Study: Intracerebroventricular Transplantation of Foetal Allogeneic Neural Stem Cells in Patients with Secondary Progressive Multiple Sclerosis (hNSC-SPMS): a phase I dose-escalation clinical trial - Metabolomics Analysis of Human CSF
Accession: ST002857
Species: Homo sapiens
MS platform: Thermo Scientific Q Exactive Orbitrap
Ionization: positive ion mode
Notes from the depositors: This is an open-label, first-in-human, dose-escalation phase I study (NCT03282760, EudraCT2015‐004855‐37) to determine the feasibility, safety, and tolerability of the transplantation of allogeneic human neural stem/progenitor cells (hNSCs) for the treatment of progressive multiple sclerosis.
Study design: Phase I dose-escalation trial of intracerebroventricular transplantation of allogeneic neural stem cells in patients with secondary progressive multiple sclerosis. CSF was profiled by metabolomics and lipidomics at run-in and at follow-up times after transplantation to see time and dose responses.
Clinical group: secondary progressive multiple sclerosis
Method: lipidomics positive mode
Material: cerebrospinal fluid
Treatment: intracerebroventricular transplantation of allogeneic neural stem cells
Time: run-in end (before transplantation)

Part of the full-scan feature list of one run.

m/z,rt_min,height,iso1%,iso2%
125.1001,2.16,3.2e5,-,-
209.0113,2.16,3.1e5,-,-
281.0425,2.16,3.0e5,-,-
581.1147,2.16,2.9e5,-,-
536.1654,2.16,2.7e5,-,-
449.3360,2.16,2.4e5,-,-
339.0387,2.16,1.6e5,-,-
563.1651,2.16,1.5e5,-,-
610.2382,2.16,1.4e5,-,-
619.1400,2.16,1.4e5,-,-
594.0679,2.16,1.3e5,-,-
343.0507,2.16,1.3e5,-,-
269.9773,2.16,7.0e4,-,-
419.1222,2.16,6.4e4,-,-
223.1554,2.16,5.6e4,-,-
250.9674,2.16,5.2e4,-,-
376.3169,2.18,2.2e5,39,-
554.5344,2.18,1.8e5,-,-
555.5362,2.18,1.2e5,-,-
583.1113,2.18,1.2e5,-,-
489.0551,2.18,1.0e5,-,-
325.0218,2.18,9.9e4,-,-
266.9895,2.18,7.1e4,-,-
626.2314,2.18,7.0e4,-,-
598.1139,2.18,7.0e4,-,-
150.0265,2.18,6.5e4,-,-
475.0023,2.20,3.1e5,-,-
265.2523,2.20,2.0e5,-,-
435.2566,2.20,1.6e5,-,-
651.1000,2.20,1.5e5,-,-
564.0742,2.20,1.4e5,-,-
611.2393,2.20,9.4e4,-,-
429.2517,2.20,9.2e4,-,-
221.0844,2.20,8.0e4,-,-
572.1488,2.22,8.2e4,-,-
262.1497,2.22,4.4e4,-,-
730.2442,2.24,2.8e5,-,-
685.1859,2.24,2.4e5,65,-
748.2385,2.24,1.8e5,-,-
238.0778,2.26,2.9e5,-,-
181.0709,2.26,2.4e5,-,-
239.0759,2.26,2.2e5,-,-
508.1893,2.26,1.7e5,-,-
515.1027,2.26,1.6e5,-,-
644.1877,2.26,1.4e5,-,-
311.0976,2.26,1.0e5,-,-
521.1172,2.26,9.3e4,-,-
269.2105,2.26,5.4e4,-,-
228.1957,2.28,2.6e5,-,-
545.0795,2.28,2.3e5,36,-
526.0950,2.28,1.8e5,-,-
444.3796,2.28,1.5e5,-,-
360.3234,2.28,1.5e5,-,-
321.3152,2.28,1.1e5,-,-
408.3086,2.28,1.1e5,-,-
711.1450,2.28,9.0e4,-,-
226.1797,2.28,7.1e4,-,-
158.9723,2.28,4.8e4,-,-
197.1282,2.31,4.4e4,-,-
491.1252,2.33,3.1e5,36,-
432.0681,2.33,3.1e5,-,-
948.2352,2.33,2.8e5,75,-
561.0981,2.33,2.8e5,34,-
360.0272,2.33,2.7e5,-,-
947.2349,2.33,2.7e5,-,-
475.1852,2.33,2.6e5,36,-
547.1175,2.33,2.5e5,39,-
509.1715,2.33,2.5e5,-,-
344.9764,2.33,2.4e5,-,-
382.0438,2.33,2.3e5,36,-
357.0499,2.33,2.2e5,29,-
507.1567,2.33,2.2e5,22,-
361.0246,2.33,2.1e5,-,-
433.0480,2.33,2.0e5,-,-
567.1183,2.33,1.8e5,-,-
419.0852,2.33,1.8e5,-,-
526.1387,2.33,1.6e5,-,-
627.1612,2.33,1.5e5,-,-
433.0832,2.33,1.4e5,-,-
324.9856,2.33,1.3e5,-,-
361.0072,2.33,1.0e5,-,-
450.1648,2.33,9.6e4,-,-
579.0713,2.33,8.9e4,-,-
695.0941,2.35,1.8e5,63,-
433.0652,2.35,1.4e5,-,-
415.3411,2.35,1.3e5,-,-
655.1031,2.35,1.1e5,-,-
244.1904,2.35,8.2e4,-,-
586.1494,2.35,8.2e4,-,-
271.2265,2.35,7.1e4,-,-
255.2319,2.35,4.0e4,-,-
334.3102,2.37,9.7e4,-,-
227.1060,2.37,4.5e4,-,-
655.1325,2.39,2.5e5,66,-
698.2717,2.39,1.5e5,-,-
684.2575,2.39,8.2e4,-,-
781.1874,2.41,1.6e5,75,-
392.1092,2.41,7.3e4,-,-
718.2071,2.43,9.1e4,-,-
381.2973,2.45,3.3e5,-,-
341.3050,2.45,1.3e5,-,-
359.3150,2.45,1.1e5,-,-
779.2095,2.45,9.5e4,-,-
228.1596,2.45,5.4e4,-,-
154.0976,2.45,3.1e4,-,-
411.0938,2.47,1.6e5,-,-
597.1144,2.47,1.3e5,-,-
655.1682,2.47,1.0e5,-,-
583.2059,2.47,9.9e4,-,-
619.0969,2.47,9.1e4,-,-
505.1053,2.49,1.5e5,-,-
589.1211,2.49,1.4e5,-,-
563.1647,2.49,6.9e4,-,-
319.2995,2.49,6.7e4,-,-
337.0751,2.49,3.5e4,-,-
579.1054,2.51,3.2e5,-,-
716.2283,2.51,2.9e5,70,47
658.2053,2.51,2.6e5,45,39
651.1025,2.51,2.1e5,-,-
491.0347,2.51,1.5e5,30,-
507.0665,2.51,1.5e5,-,-
579.1960,2.51,1.4e5,57,-
567.1236,2.51,1.2e5,-,-
700.2517,2.51,1.1e5,-,-
695.1379,2.51,1.0e5,-,-
581.1027,2.51,9.0e4,-,-
639.1618,2.51,8.6e4,59,-
448.3501,2.51,5.0e4,-,-
399.3467,2.51,3.8e4,-,-
850.2505,2.53,2.8e5,79,57
436.3421,2.53,2.4e5,31,-
891.2769,2.53,1.8e5,78,-
429.2401,2.53,1.8e5,27,-
261.1484,2.53,9.8e4,-,-
651.1444,2.53,9.1e4,-,-
454.2930,2.53,7.1e4,-,-
492.4049,2.53,6.9e4,-,-
803.5424,2.53,6.9e4,-,-
841.1573,2.53,5.1e4,-,-
482.4055,2.53,4.3e4,-,-
251.1279,2.56,1.1e5,-,-
259.1904,2.56,9.3e4,-,-
464.3734,2.56,5.9e4,-,-
840.1557,2.56,5.7e4,-,-
416.2152,2.56,5.0e4,-,-
695.0949,2.58,8.1e4,-,-
508.1905,2.60,9.3e4,37,-
853.2277,2.60,5.1e4,67,-
329.0070,2.60,4.4e4,-,-
169.1337,2.62,3.1e4,-,-
148.1333,2.62,2.1e4,-,-
729.1873,2.64,9.4e4,-,-
669.1541,2.64,9.2e4,55,41
312.3262,2.64,7.6e4,-,-
396.3950,2.64,5.9e4,-,-
262.9817,2.64,5.2e4,-,-
521.1838,2.64,4.9e4,-,-
577.1257,2.64,3.0e4,-,-
360.3238,2.66,3.0e5,25,-
321.3153,2.66,1.5e5,-,-
647.1649,2.66,7.7e4,-,-
670.2428,2.66,6.0e4,-,-
368.4252,2.66,5.2e4,-,-
671.2441,2.66,4.3e4,-,-
781.1888,2.68,1.9e5,79,48
797.1615,2.68,6.8e4,-,-
804.2642,2.68,6.4e4,-,-
154.1201,2.68,2.2e4,-,-
279.2321,2.68,2.2e4,-,-
419.3156,2.71,1.6e5,28,-
780.1904,2.71,9.5e4,-,-
438.3792,2.71,3.3e4,-,-
406.1385,2.71,3.0e4,-,-
413.0906,2.71,1.9e4,-,-
273.1674,2.73,3.2e4,-,-
477.3686,2.73,2.6e4,-,-
433.3315,2.75,4.6e4,-,-
745.1541,2.75,4.4e4,-,-
614.1639,2.75,4.2e4,-,-
277.1763,2.75,1.8e4,-,-
366.3734,2.77,1.3e5,-,-
803.2068,2.77,7.5e4,62,57
746.1531,2.77,3.5e4,76,-
767.1354,2.77,3.1e4,-,-
389.0154,2.77,2.6e4,-,-
226.1440,2.77,1.9e4,-,-
757.2557,2.79,2.4e5,69,51
173.1285,2.79,7.0e4,-,-
711.4941,2.79,4.7e4,-,-
210.1490,2.79,2.0e4,-,-
212.1285,2.79,1.9e4,-,-
473.2650,2.81,7.1e4,-,-
912.1965,2.81,6.4e4,67,62
954.2245,2.81,5.2e4,85,-
953.2240,2.81,5.0e4,-,-
598.2005,2.81,2.8e4,-,-
447.3471,2.84,1.9e5,32,-
340.3578,2.84,3.9e4,-,-
505.4003,2.86,6.3e4,-,-
469.3290,2.86,3.2e4,-,-
